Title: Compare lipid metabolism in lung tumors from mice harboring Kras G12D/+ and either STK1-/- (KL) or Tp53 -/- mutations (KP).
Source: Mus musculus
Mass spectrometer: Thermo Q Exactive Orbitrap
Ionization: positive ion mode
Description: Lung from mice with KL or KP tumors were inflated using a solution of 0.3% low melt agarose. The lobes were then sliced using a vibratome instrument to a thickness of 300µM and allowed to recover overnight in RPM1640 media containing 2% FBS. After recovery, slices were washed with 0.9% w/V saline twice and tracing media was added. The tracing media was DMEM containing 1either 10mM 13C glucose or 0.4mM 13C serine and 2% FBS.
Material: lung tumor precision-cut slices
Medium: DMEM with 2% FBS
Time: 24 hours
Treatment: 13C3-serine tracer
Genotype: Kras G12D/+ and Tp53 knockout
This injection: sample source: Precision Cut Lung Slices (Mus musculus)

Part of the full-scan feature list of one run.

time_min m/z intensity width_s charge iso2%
13.00 590.514 8.6e5 7 - -
13.00 760.717 4.5e5 8 - -
13.01 663.496 3.7e6 5 1 10
13.01 623.503 3.5e6 5 1 -
13.01 924.783 1.6e6 13 - -
13.01 678.603 1.4e6 5 1 -
13.01 979.852 1.1e6 24 - -
13.01 796.665 7.4e5 10 - -
13.01 617.533 6.5e5 4 - -
13.01 573.488 6.0e5 9 - -
13.01 916.670 5.2e5 7 - -
13.02 976.745 1.0e6 11 1 -
13.02 785.588 1.0e6 14 - -
13.02 810.638 9.4e5 8 - -
13.02 834.682 5.0e5 6 - -
13.03 580.566 1.5e6 6 1 -
13.03 963.795 8.4e5 6 - -
13.03 679.470 5.0e5 5 - -
13.03 852.587 4.6e5 7 - -
13.04 914.664 3.0e6 7 1 -
13.04 888.647 2.3e6 7 1 -
13.04 1020.802 2.0e6 13 1 -
13.04 759.714 2.0e6 11 - -
13.04 941.699 2.0e6 14 - -
13.04 562.556 1.8e6 5 1 -
13.04 616.530 1.3e6 5 - -
13.04 846.600 1.0e6 4 1 -
13.04 950.780 7.7e5 10 - -
13.04 952.833 7.4e5 22 1 -
13.04 815.553 6.4e5 24 - -
13.04 982.863 6.3e5 14 - -
13.04 933.868 5.7e5 8 - -
13.04 775.594 5.7e5 6 - -
13.04 1629.261 5.3e5 5 - -
13.05 836.614 3.9e6 10 1 -
13.05 640.603 7.5e5 15 - -
13.05 836.543 7.0e5 73 1 -
13.05 845.609 5.2e5 14 - -
13.05 641.606 5.1e5 7 - -
13.05 776.728 4.8e5 12 - -
13.06 872.637 2.5e6 25 1 -
13.06 934.823 1.0e6 23 1 -
13.06 860.670 4.9e5 3 - -
13.06 875.710 1.1e6 10 1 -
13.06 962.792 9.9e5 15 - -
13.06 868.724 9.1e5 10 1 -
13.06 935.874 5.2e5 14 - -
13.06 886.690 4.8e5 6 - -
13.07 864.707 5.3e6 13 1 22
13.07 801.675 5.3e6 13 - -
13.07 846.621 2.8e6 26 1 18
13.07 942.703 1.6e6 13 - -
13.07 975.741 1.6e6 12 - -
13.07 813.547 1.4e6 23 - -
13.07 703.574 1.3e6 23 - -
13.07 793.570 1.3e6 27 - -
13.07 531.462 9.5e5 21 1 -
13.07 756.553 8.3e5 17 - -
13.07 741.526 5.5e5 5 - -
13.07 793.593 4.9e5 12 - -
13.08 848.652 1.8e6 15 1 -
13.08 859.666 7.7e5 8 - -
13.08 951.784 6.8e5 11 - -
13.08 666.515 4.6e5 4 - -
13.09 758.221 5.0e6 5 1 46
13.09 928.833 4.6e6 26 - -
13.09 804.591 1.8e6 7 - -
13.09 689.644 7.6e5 7 - -
13.09 852.713 5.5e5 10 - -
13.09 875.648 4.7e5 10 - -
13.10 798.638 5.5e6 12 1 -
13.10 933.847 1.3e6 21 - -
13.10 983.874 9.7e5 21 - -
13.10 752.676 8.6e5 15 - -
13.10 797.669 4.7e5 10 - -
13.11 931.842 3.6e6 24 - -
13.11 656.473 8.2e5 3 - -
13.11 960.896 6.0e5 9 - -
13.11 828.744 5.3e5 10 - -
13.12 655.470 1.2e6 6 - -
13.12 788.544 8.0e5 21 - -
13.13 798.602 4.3e6 9 1 -
13.13 810.682 3.9e6 6 - -
13.13 929.836 3.2e6 25 - -
13.13 782.596 2.3e6 5 - -
13.13 812.687 2.1e6 3 - -
13.13 572.525 2.1e6 5 1 -
13.13 592.530 8.7e5 4 - -
13.13 886.629 7.4e5 8 - -
13.13 648.629 5.7e5 4 - -
13.13 934.853 5.3e5 21 1 -
13.13 770.651 5.3e5 10 - -
13.13 974.798 4.7e5 14 - -
13.13 537.488 3.5e6 5 1 -
13.13 667.529 2.8e6 6 1 -
13.13 808.739 1.9e6 17 - -
13.13 927.732 1.4e6 12 - -
13.13 1008.897 9.2e5 24 - -
13.13 578.513 8.7e5 7 - -
13.13 800.643 7.8e5 9 - -
13.13 829.678 6.1e5 9 - -
13.13 991.715 5.4e5 15 - -
13.13 825.611 5.3e5 5 - -
13.14 689.511 2.9e6 5 1 -
13.14 980.863 1.8e6 22 1 -
13.14 631.470 1.7e6 5 1 -
13.14 948.735 8.3e5 5 1 60
13.14 943.706 6.1e5 11 - -
13.14 608.576 5.7e5 7 - -
13.14 898.653 4.7e5 7 - -
13.14 1193.824 4.6e5 3 1 -
13.15 768.590 3.2e6 15 1 -
13.15 857.710 2.2e6 7 1 21
13.15 854.707 1.7e6 6 1 -
13.15 649.519 1.7e6 5 1 -
13.15 792.566 1.2e6 33 - -
13.15 682.554 7.2e5 6 - -
13.15 703.646 6.4e5 8 - -
13.15 800.607 6.4e5 6 - -
13.15 867.658 5.4e5 6 - -
13.15 936.836 4.9e5 17 1 -
13.15 753.679 4.7e5 5 - -
13.16 706.575 2.5e6 6 1 -
13.16 932.844 1.9e6 24 - -
13.16 809.743 1.1e6 17 - -
13.16 559.493 5.7e5 14 - -
13.17 821.650 1.1e6 13 - -
13.17 705.485 4.6e5 4 - -
13.18 930.841 1.6e6 23 - -
13.18 766.538 7.0e5 20 - -
13.18 1009.898 6.9e5 25 - -
13.18 1005.868 5.5e5 16 - -
13.19 986.903 6.7e5 19 - -
13.19 818.589 5.7e5 26 - -
13.20 1122.774 1.3e6 6 1 -
13.20 902.758 1.1e6 14 1 -
13.20 673.592 9.6e5 12 1 -
13.20 774.627 9.6e5 3 - -
13.20 1030.878 6.6e5 20 1 -
13.20 624.507 5.0e5 6 - -
13.20 807.664 4.9e5 4 - -
13.20 722.630 4.9e5 6 - -
13.20 942.739 4.7e5 10 - -
13.20 974.751 1.3e6 5 1 58
13.20 872.616 8.6e5 5 1 -
13.20 1177.830 6.0e5 5 1 -
13.20 693.629 5.9e5 15 - -
13.20 910.690 5.9e5 3 - -
13.20 590.559 5.9e5 3 - -
13.20 1460.143 5.6e5 4 1 68
13.20 992.757 5.5e5 9 - -
13.20 914.723 4.8e5 15 - -
13.21 796.739 1.3e6 15 1 -
13.21 803.576 7.0e5 9 - -
13.21 781.630 6.4e5 13 - -
13.21 1006.878 6.0e5 24 - -
13.21 588.571 5.3e5 4 - -
13.21 943.843 5.0e5 6 - -
13.21 1543.251 4.8e5 4 1 -
13.22 764.676 3.4e6 13 1 14
13.22 914.664 3.1e6 7 1 18
13.22 695.573 1.6e6 11 1 -
13.22 804.639 1.3e6 8 - -
13.22 587.549 1.1e6 9 1 -
13.22 853.651 6.7e5 15 - -
13.22 1510.157 6.4e5 5 1 83
13.22 1341.898 5.7e5 6 1 -
13.23 959.874 1.8e6 21 - -
13.23 589.555 9.7e5 7 - -
13.23 1004.864 7.5e5 20 - -
13.23 698.630 6.1e5 5 - -
13.24 665.511 4.8e6 5 1 -
13.24 620.597 1.8e6 6 1 -
13.24 802.573 1.6e6 7 - -
13.24 960.734 1.1e6 4 1 -
13.25 681.485 7.3e5 7 - -
13.25 602.565 4.9e5 5 - -
13.26 625.519 4.8e6 6 1 12
13.26 916.833 9.5e5 13 - -
13.26 1035.916 7.5e5 24 - -
13.26 819.694 6.6e5 8 - -
13.26 847.665 5.0e5 8 - -
13.26 721.557 4.9e5 9 - -
13.27 954.848 4.7e6 16 1 -
13.27 806.648 3.6e6 4 1 28
13.27 698.255 3.6e6 5 1 40
13.27 598.540 2.0e6 7 1 -
13.27 775.668 1.7e6 5 1 27
13.27 608.527 1.7e6 5 1 -
13.27 626.572 1.2e6 6 1 -
13.27 780.625 8.9e5 14 - -
13.27 618.546 8.8e5 8 - -
13.27 903.733 7.5e5 8 - -
13.27 693.545 7.1e5 8 - -
13.27 886.822 6.8e5 16 1 -
13.27 715.527 6.7e5 5 - -
13.27 915.850 6.5e5 16 - -
13.27 686.605 6.5e5 5 - -
13.27 554.513 5.7e5 9 - -
13.27 852.712 5.3e5 6 - -
